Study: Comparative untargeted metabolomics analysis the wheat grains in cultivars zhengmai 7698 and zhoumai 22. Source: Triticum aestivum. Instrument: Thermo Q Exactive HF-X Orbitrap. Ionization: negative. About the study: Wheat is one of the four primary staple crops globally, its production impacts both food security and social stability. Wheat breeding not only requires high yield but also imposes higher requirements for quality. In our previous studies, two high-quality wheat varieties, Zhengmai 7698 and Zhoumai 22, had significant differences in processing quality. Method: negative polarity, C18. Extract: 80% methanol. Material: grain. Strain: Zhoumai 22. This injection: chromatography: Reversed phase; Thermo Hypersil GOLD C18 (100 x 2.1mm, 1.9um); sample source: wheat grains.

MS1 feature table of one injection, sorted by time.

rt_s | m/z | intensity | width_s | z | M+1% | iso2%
72 | 342.8787 | 2.4e6 | 2 | - | - | -
72 | 525.8446 | 1.8e6 | 3 | - | - | -
72 | 222.0367 | 1.6e6 | 2 | - | - | -
72 | 277.8879 | 1.4e6 | 2 | - | - | -
72 | 662.7475 | 8.0e6 | 2 | 1 | 22 | 65
72 | 494.8244 | 7.6e6 | 2 | - | - | -
72 | 578.7859 | 7.5e6 | 3 | - | - | -
72 | 746.7096 | 5.8e6 | 2 | - | - | -
72 | 830.6706 | 4.9e6 | 2 | - | - | -
72 | 748.7074 | 4.0e6 | 2 | - | - | -
72 | 832.6693 | 3.9e6 | 2 | - | - | -
72 | 580.7838 | 3.6e6 | 2 | - | - | -
72 | 445.8109 | 3.5e6 | 2 | - | - | -
72 | 496.8224 | 3.5e6 | 2 | - | - | -
72 | 914.6318 | 2.8e6 | 2 | - | - | -
72 | 426.8401 | 2.7e6 | 2 | - | - | -
72 | 916.6308 | 2.6e6 | 2 | - | - | -
72 | 478.8502 | 2.6e6 | 2 | - | - | -
72 | 562.8117 | 2.5e6 | 2 | - | - | -
72 | 361.8495 | 2.5e6 | 2 | - | - | -
72 | 145.0972 | 2.1e6 | 4 | - | - | -
72 | 444.8128 | 1.5e6 | 2 | - | - | -
72 | 510.8015 | 1.4e6 | 2 | - | - | -
73 | 196.9464 | 2.7e6 | 4 | - | - | -
73 | 1120.5225 | 2.2e6 | 2 | - | - | -
73 | 792.6645 | 1.7e6 | 2 | - | - | -
73 | 600.7804 | 1.7e6 | 3 | - | - | -
73 | 768.7040 | 1.7e6 | 2 | - | - | -
73 | 852.6639 | 1.6e6 | 3 | - | - | -
73 | 684.7422 | 1.5e6 | 3 | - | - | -
73 | 516.8188 | 1.5e6 | 3 | - | - | -
73 | 348.8958 | 1.4e6 | 3 | - | - | -
73 | 282.9062 | 1.3e6 | 6 | - | - | -
74 | 784.6775 | 9.1e6 | 3 | - | - | -
74 | 868.6389 | 8.2e6 | 3 | 1 | 22 | 68
74 | 1054.5336 | 7.5e6 | 2 | - | - | -
74 | 1052.5344 | 6.9e6 | 2 | - | - | -
74 | 1138.4944 | 6.0e6 | 2 | - | - | -
74 | 786.6761 | 6.0e6 | 3 | - | - | -
74 | 804.6483 | 5.9e6 | 2 | - | - | -
74 | 720.6865 | 4.9e6 | 2 | - | - | -
74 | 952.6001 | 4.9e6 | 3 | - | - | -
74 | 888.6098 | 4.7e6 | 2 | - | - | -
74 | 636.7248 | 4.5e6 | 2 | - | - | -
74 | 972.5713 | 4.2e6 | 2 | - | - | -
74 | 552.7633 | 4.2e6 | 2 | - | - | -
74 | 1136.4951 | 4.1e6 | 2 | - | - | -
74 | 954.5989 | 4.0e6 | 2 | - | - | -
74 | 759.6701 | 3.9e6 | 2 | 1 | 49 | -
74 | 843.6314 | 3.8e6 | 2 | - | - | -
74 | 1036.5622 | 3.4e6 | 2 | - | - | -
74 | 842.6320 | 2.7e6 | 2 | - | - | -
74 | 1038.5601 | 2.7e6 | 2 | - | - | -
74 | 468.8015 | 2.6e6 | 3 | - | - | -
74 | 758.6709 | 2.3e6 | 2 | - | - | -
74 | 1220.4547 | 2.2e6 | 2 | - | - | -
74 | 384.8395 | 2.2e6 | 3 | - | - | -
74 | 751.6818 | 1.9e6 | 2 | - | - | -
74 | 192.0175 | 1.7e6 | 3 | - | - | -
74 | 876.5822 | 4.1e6 | 2 | - | - | -
74 | 424.9889 | 4.0e6 | 2 | - | - | -
74 | 508.9501 | 3.8e6 | 2 | - | - | -
74 | 874.5822 | 3.6e6 | 3 | - | - | -
74 | 341.0273 | 2.5e6 | 2 | - | - | -
74 | 592.9121 | 2.4e6 | 2 | - | - | -
74 | 238.0234 | 1.5e6 | 3 | - | - | -
75 | 622.6994 | 9.4e6 | 2 | - | - | -
75 | 540.7359 | 9.2e6 | 2 | - | - | -
75 | 257.0659 | 8.8e6 | 3 | - | - | -
75 | 706.6607 | 8.5e6 | 2 | - | - | -
75 | 708.6591 | 8.3e6 | 2 | - | - | -
75 | 624.6974 | 8.2e6 | 2 | - | - | -
75 | 288.8512 | 7.9e6 | 2 | - | - | -
75 | 456.7743 | 7.9e6 | 2 | - | - | -
75 | 792.6213 | 6.9e6 | 2 | - | - | -
75 | 790.6224 | 6.3e6 | 2 | - | - | -
75 | 555.0374 | 3.3e6 | 2 | - | - | -
75 | 522.7643 | 2.8e6 | 3 | - | - | -
75 | 606.7260 | 2.7e6 | 2 | - | - | -
75 | 794.6189 | 2.7e6 | 2 | - | - | -
75 | 690.6876 | 2.4e6 | 2 | - | - | -
75 | 774.6485 | 2.3e6 | 2 | - | - | -
75 | 120.9267 | 8.0e6 | 2 | - | - | -
75 | 461.0475 | 6.5e6 | 2 | - | - | -
75 | 247.0370 | 5.9e6 | 3 | - | - | -
75 | 180.9304 | 4.8e6 | 3 | - | - | -
75 | 249.0343 | 2.5e6 | 2 | - | - | -
75 | 463.0447 | 2.4e6 | 2 | - | - | -
75 | 438.8028 | 2.3e6 | 2 | - | - | -
75 | 156.0770 | 1.5e6 | 5 | - | - | -
76 | 301.0558 | 4.1e6 | 2 | - | - | -
76 | 268.7933 | 3.9e6 | 2 | - | - | -
76 | 266.7961 | 3.3e6 | 2 | - | - | -
77 | 336.6915 | 8.2e6 | 3 | - | - | -
77 | 394.6971 | 7.9e6 | 3 | - | - | -
77 | 256.7671 | 7.9e6 | 3 | - | - | -
77 | 260.7615 | 6.9e6 | 3 | - | - | -
77 | 354.8413 | 6.3e6 | 3 | - | - | -
77 | 473.1627 | 6.3e6 | 3 | 1 | 19 | -
77 | 278.9114 | 5.6e6 | 3 | - | - | -
